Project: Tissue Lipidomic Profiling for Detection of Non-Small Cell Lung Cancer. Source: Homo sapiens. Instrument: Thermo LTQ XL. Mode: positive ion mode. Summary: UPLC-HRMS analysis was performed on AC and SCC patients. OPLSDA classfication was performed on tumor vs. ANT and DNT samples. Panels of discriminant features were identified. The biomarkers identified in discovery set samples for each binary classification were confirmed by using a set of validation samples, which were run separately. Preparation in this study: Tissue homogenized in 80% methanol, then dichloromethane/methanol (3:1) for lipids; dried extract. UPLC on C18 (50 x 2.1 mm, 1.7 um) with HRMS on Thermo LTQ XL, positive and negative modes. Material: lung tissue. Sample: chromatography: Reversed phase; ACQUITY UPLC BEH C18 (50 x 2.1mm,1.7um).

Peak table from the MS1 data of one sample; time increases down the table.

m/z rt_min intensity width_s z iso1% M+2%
706.4726 5.97 9.4e6 15 - - -
862.6233 6.03 2.0e7 18 1 51 16
536.5035 6.05 1.1e7 20 1 42 -
518.4927 6.05 9.0e6 16 1 32 -
729.5894 6.12 3.4e7 20 1 45 14
782.5697 6.14 1.9e9 18 1 48 -
764.5209 6.14 3.3e7 19 1 47 16
121.1224 6.14 9.1e6 9 - - -
782.4936 6.17 9.3e6 18 1 48 -
722.5112 6.19 3.3e7 13 1 47 -
808.5841 6.23 3.2e8 13 1 51 14
732.5539 6.25 1.7e9 21 1 45 11
790.5736 6.25 2.2e7 11 1 48 29
790.5369 6.25 1.6e7 12 1 39 7
748.5268 6.29 1.2e7 21 1 52 21
121.1224 6.32 9.6e6 10 - - -
836.5422 6.36 2.9e7 15 - - -
758.5691 6.42 3.5e9 27 1 43 11
834.5991 6.42 2.1e7 32 1 56 19
189.6394 6.42 8.4e6 27 2 13 -
551.5027 6.46 2.0e7 26 - - -
758.6262 6.53 1.9e7 18 1 43 -
854.5734 6.55 1.6e7 19 1 43 18
700.5705 6.55 1.1e7 18 1 39 12
837.5467 6.56 1.6e7 31 - - -
690.5063 6.62 2.1e7 26 1 40 15
705.5897 6.64 1.9e8 18 1 44 11
740.5216 6.64 1.8e8 16 1 46 -
627.5340 6.64 8.6e7 22 1 46 -
887.5628 6.64 3.0e7 25 1 55 16
904.5897 6.66 7.3e7 22 1 52 16
818.6051 6.70 1.4e7 13 1 48 12
766.5368 6.73 9.0e7 16 1 53 13
690.5424 6.73 3.2e7 16 1 41 -
121.1224 6.73 9.7e6 17 - - -
629.5402 6.73 9.5e6 20 - - -
578.5218 6.75 1.5e7 48 - - -
762.5271 6.77 2.8e7 37 1 51 -
877.6053 6.81 8.3e6 19 1 66 30
720.5535 6.83 8.1e8 24 1 43 11
766.5735 6.85 2.8e8 22 1 48 -
717.5897 6.85 6.4e7 26 1 46 11
784.5846 6.87 8.9e8 43 1 50 14
748.5267 6.87 1.5e8 21 1 52 -
812.5426 6.87 8.0e7 33 1 49 -
577.5184 6.87 4.2e7 44 - - -
121.1224 6.89 1.0e7 7 - - -
792.5893 6.96 5.1e7 25 1 49 -
863.5635 6.96 1.3e7 30 - - -
716.5220 6.98 2.2e8 20 1 43 12
603.5341 6.98 4.4e7 31 1 46 -
880.5898 6.98 2.7e7 27 1 55 -
692.5581 6.98 2.5e7 18 1 40 11
838.5573 6.98 1.2e7 37 1 60 18
746.5686 7.00 2.0e8 27 1 46 11
797.5869 7.00 3.4e7 16 - - -
774.5423 7.00 2.3e7 26 1 56 -
121.1224 7.03 1.2e7 16 - - -
796.5836 7.05 7.0e7 15 - - -
716.5577 7.05 3.7e7 31 1 39 -
742.5371 7.07 1.6e8 25 1 47 13
814.5501 7.09 1.3e7 37 - - -
768.5895 7.19 3.9e8 19 1 51 -
794.6050 7.21 2.8e8 17 1 51 -
742.5738 7.21 2.1e8 17 1 46 -
610.1837 7.21 2.1e7 14 1 59 40
338.3413 7.25 1.1e7 46 1 31 -
788.5426 7.27 1.1e8 22 1 48 13
796.6119 7.27 3.4e7 16 1 15 -
718.5727 7.29 3.6e7 32 1 50 -
772.5841 7.34 1.7e8 17 1 52 13
810.5998 7.38 2.2e8 22 1 50 13
834.5997 7.38 1.2e8 20 1 54 -
798.5977 7.38 1.3e7 24 - - -
820.6201 7.40 1.5e7 29 1 53 13
724.5276 7.50 8.3e8 21 1 47 11
836.6125 7.52 3.2e7 31 - - -
780.5888 7.52 1.2e7 20 1 47 -
744.5893 7.57 1.8e8 15 1 48 10
674.5112 7.57 2.7e7 20 1 45 9
906.6049 7.57 2.0e7 16 1 48 19
727.5360 7.57 1.7e7 21 - - -
837.6178 7.57 1.5e7 32 1 32 7
719.6054 7.57 9.7e6 12 1 44 -
889.5786 7.57 8.5e6 15 1 59 23
750.5424 7.59 2.4e8 16 1 47 13
770.6045 7.59 1.1e8 12 1 46 -
768.5525 7.59 2.1e7 14 1 43 -
663.4533 7.61 6.3e8 10 1 47 11
680.4795 7.61 2.2e8 9 1 48 12
629.5497 7.61 2.7e7 15 1 46 -
721.5066 7.61 2.7e7 9 1 38 59
327.0778 7.61 1.4e7 9 1 24 -
704.5564 7.63 1.8e7 8 1 45 11
754.5358 7.63 1.2e7 14 1 52 -
538.5189 7.69 1.1e8 12 1 36 8
520.5084 7.71 8.9e7 12 1 40 7
121.1224 7.71 1.0e7 22 - - -
814.5576 7.75 4.2e7 14 1 43 13
183.6395 7.75 9.1e6 20 - - -
734.5691 7.77 3.7e9 20 1 42 10
734.6569 7.80 9.5e6 16 1 36 -
734.5143 7.82 1.3e7 9 - - -
731.6053 7.84 1.4e8 37 1 46 11
700.5267 7.94 1.3e8 28 1 43 11
760.5125 7.96 8.7e6 29 - - -
760.5853 8.05 1.8e9 32 1 45 12
810.6000 8.07 5.3e8 25 1 51 -
836.6156 8.09 2.8e7 24 1 53 -
757.6212 8.09 2.2e7 27 1 52 14
792.5532 8.09 1.9e7 23 1 52 -
121.1224 8.09 8.9e6 7 - - -
783.6370 8.13 1.7e7 24 1 60 16
121.1224 8.25 1.1e7 10 - - -
840.5739 8.27 2.4e7 23 1 53 16
726.5423 8.36 8.6e7 24 1 46 15
121.1224 8.38 1.1e7 9 - - -
786.6010 8.42 1.8e9 25 1 47 13
692.5215 8.42 1.1e7 20 1 40 12
789.6089 8.44 4.7e7 27 1 19 3
808.5834 8.44 9.3e6 42 1 55 -
809.6522 8.50 2.8e7 45 1 48 -
738.5426 8.52 3.9e7 20 1 54 -
540.5350 8.54 1.2e7 22 1 45 8
882.6050 8.56 1.6e7 19 1 52 15
865.5799 8.59 9.2e6 16 1 58 18
718.5375 8.63 1.4e8 21 1 43 -
704.5788 8.63 9.4e6 108 1 54 -
577.5180 8.63 9.1e6 21 1 30 -
795.5712 8.63 8.9e6 20 - - -
768.5533 8.65 3.8e8 22 1 50 14
706.5377 8.65 1.4e7 120 - - -
627.5340 8.65 9.2e6 39 - - -
820.6205 8.65 8.4e6 34 1 56 -
794.5679 8.69 1.8e7 21 - - -
796.6199 8.71 4.1e7 21 1 52 15
733.6210 8.73 5.1e7 22 1 47 13
703.5743 8.77 2.4e7 114 - - -
718.5739 8.81 5.4e8 19 1 45 -
790.5586 8.81 3.3e8 41 1 46 13
605.5496 8.81 3.3e7 49 - - -
121.1224 8.88 1.3e7 15 - - -
748.5843 8.92 1.7e8 46 1 46 12
606.5528 8.92 1.4e7 50 - - -
744.5891 8.94 1.3e8 21 1 44 -
776.5577 8.94 4.5e7 21 1 57 -
794.6043 8.94 3.6e7 21 1 45 -
812.6155 9.00 3.8e8 22 1 50 14
745.6216 9.00 3.7e7 22 1 45 -
714.5421 9.00 1.0e7 22 1 44 19
744.5528 9.06 2.0e8 24 1 46 11
774.5997 9.08 9.0e7 26 1 50 13
797.6530 9.10 3.3e7 21 1 55 17
684.2021 9.10 2.9e7 23 1 61 49
720.5899 9.17 5.0e8 27 1 46 12
771.6371 9.19 1.1e7 26 1 49 14
746.6050 9.27 3.3e8 29 - - -
748.6124 9.27 3.6e7 27 - - -
747.6083 9.33 1.6e8 29 - - -
816.5741 9.33 1.0e7 56 1 51 -
634.5399 9.35 2.1e7 22 - - -
822.6361 9.35 1.6e7 29 1 48 9
829.6782 9.35 1.1e7 29 - - -
796.6205 9.37 9.5e7 22 1 48 -
121.1224 9.37 1.4e7 19 - - -
771.6077 9.37 1.2e7 27 - - -
770.6048 9.44 2.6e7 25 - - -
635.5433 9.44 9.5e6 21 1 24 -
660.5554 9.46 1.4e7 20 1 47 11
794.5677 9.54 9.8e6 22 1 49 -
800.6148 9.56 1.8e7 25 1 44 12
848.6519 9.56 1.0e7 23 1 59 22
676.5269 9.58 2.2e7 25 1 46 -
732.5888 9.58 1.2e7 22 1 44 -
827.6631 9.60 1.2e7 27 1 51 -
770.5683 9.64 5.9e7 29 1 48 14
752.5586 9.72 3.4e8 26 1 48 14
838.6311 9.72 7.2e7 26 1 56 15
778.5737 9.72 3.5e7 27 1 53 -
702.5430 9.74 3.3e8 25 1 45 12
798.6299 9.76 1.8e7 49 1 45 8
733.5564 9.76 1.2e7 124 - - -
772.6203 9.85 8.0e7 25 1 47 11
732.5539 9.85 2.7e7 122 - - -
615.4955 9.93 1.1e7 13 1 39 10
610.5401 9.95 3.7e7 16 1 40 11
734.6034 9.97 1.1e7 14 1 46 -
824.6513 10.03 1.1e7 20 1 58 13
636.5558 10.07 1.6e7 15 1 44 12
762.6009 10.15 7.2e8 20 1 47 13
566.5503 10.18 2.7e7 19 1 47 11
548.5398 10.18 2.0e7 19 1 40 11
759.6371 10.20 4.0e8 22 1 47 12
728.5583 10.20 8.2e7 37 1 49 12
788.6166 10.36 8.7e8 31 1 49 14
796.5840 10.40 2.8e7 27 1 52 17
811.6686 10.42 6.2e8 35 1 53 15
734.6042 10.44 1.1e7 33 1 49 -
785.6525 10.50 1.8e8 33 1 50 14
121.1225 10.59 1.6e7 79 - - -
